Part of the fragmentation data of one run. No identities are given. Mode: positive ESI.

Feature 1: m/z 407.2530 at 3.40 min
# Dominant, > 50 %
407.253
# Intermediate, 15–50 %
121.066,375.227
# Minor, ≤ 15 %
112.116,130.127,136.078,164.107,190.126,231.146,263.094,339.218,376.242,405.226,405.258

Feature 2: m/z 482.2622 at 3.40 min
# Dominant, > 50 %
392.234,482.265
# Intermediate, 15–50 %
121.068,420.223
# Minor, ≤ 15 %
114.058,150.095,176.101,185.137,190.127,216.139,393.228,394.251,421.225,438.249

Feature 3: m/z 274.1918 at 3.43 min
# Dominant, > 50 %
133.068,144.083
# Intermediate, 15–50 %
105.074,173.107
# Minor, ≤ 15 %
103.059,117.071,121.067,132.087,134.065,145.080,171.093,174.098,175.118,231.147

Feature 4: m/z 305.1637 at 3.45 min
# Dominant, > 50 %
185.108
# Intermediate, 15–50 %
121.068,184.087,186.111,305.163
# Minor, ≤ 15 %
103.057,104.062,122.068,132.087,152.080,156.088,196.113,211.108

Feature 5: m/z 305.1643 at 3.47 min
# Dominant, > 50 %
185.109
# Intermediate, 15–50 %
121.068,186.113,305.164
# Minor, ≤ 15 %
103.057,122.069,231.089,249.099

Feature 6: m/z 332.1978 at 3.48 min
# Dominant, > 50 %
133.068
# Intermediate, 15–50 %
105.073,144.084,190.087,211.142,231.112,247.109,249.101
# Minor, ≤ 15 %
121.066,134.072,148.075,158.107,173.113,289.156

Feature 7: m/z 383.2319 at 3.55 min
# Dominant, > 50 %
121.068,383.232
# Intermediate, 15–50 %
150.094
# Minor, ≤ 15 %
103.060,122.073,133.068,151.098,177.103,236.144,236.172,263.174,264.180,266.135,381.197

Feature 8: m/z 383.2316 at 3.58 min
# Dominant, > 50 %
121.068,383.231
# Intermediate, 15–50 %
150.094
# Minor, ≤ 15 %
103.059,122.074,133.070,143.120,151.078,151.099,157.075,177.108,236.166,263.173,264.179

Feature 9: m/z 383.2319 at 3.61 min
# Dominant, > 50 %
383.231
# Intermediate, 15–50 %
121.068,150.094
# Minor, ≤ 15 %
98.099,121.106,122.072,143.124,151.096,177.105,179.110,236.167,245.166,263.175,268.151

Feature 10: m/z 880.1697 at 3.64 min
# Dominant, > 50 %
144.083
# Intermediate, 15–50 %
259.144
# Minor, ≤ 15 %
145.085,217.098,260.144,622.022

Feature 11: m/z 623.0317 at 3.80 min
# Dominant, > 50 %
540.006,623.031
# Intermediate, 15–50 %
393.968,455.987,475.991,477.989,558.017
# Minor, ≤ 15 %
331.954,351.961,413.971,415.970,457.979,478.993,541.004

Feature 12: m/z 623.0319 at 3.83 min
# Dominant, > 50 %
540.006,623.032
# Intermediate, 15–50 %
393.971,413.978,415.971,455.986,475.994,477.989,558.015
# Minor, ≤ 15 %
289.941,331.951,351.959,457.983,541.002

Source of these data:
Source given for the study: animalia
MS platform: maXis
Preparation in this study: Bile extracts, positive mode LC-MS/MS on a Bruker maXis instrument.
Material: bile
Method: positive mode LC-MS/MS, maXis
Study: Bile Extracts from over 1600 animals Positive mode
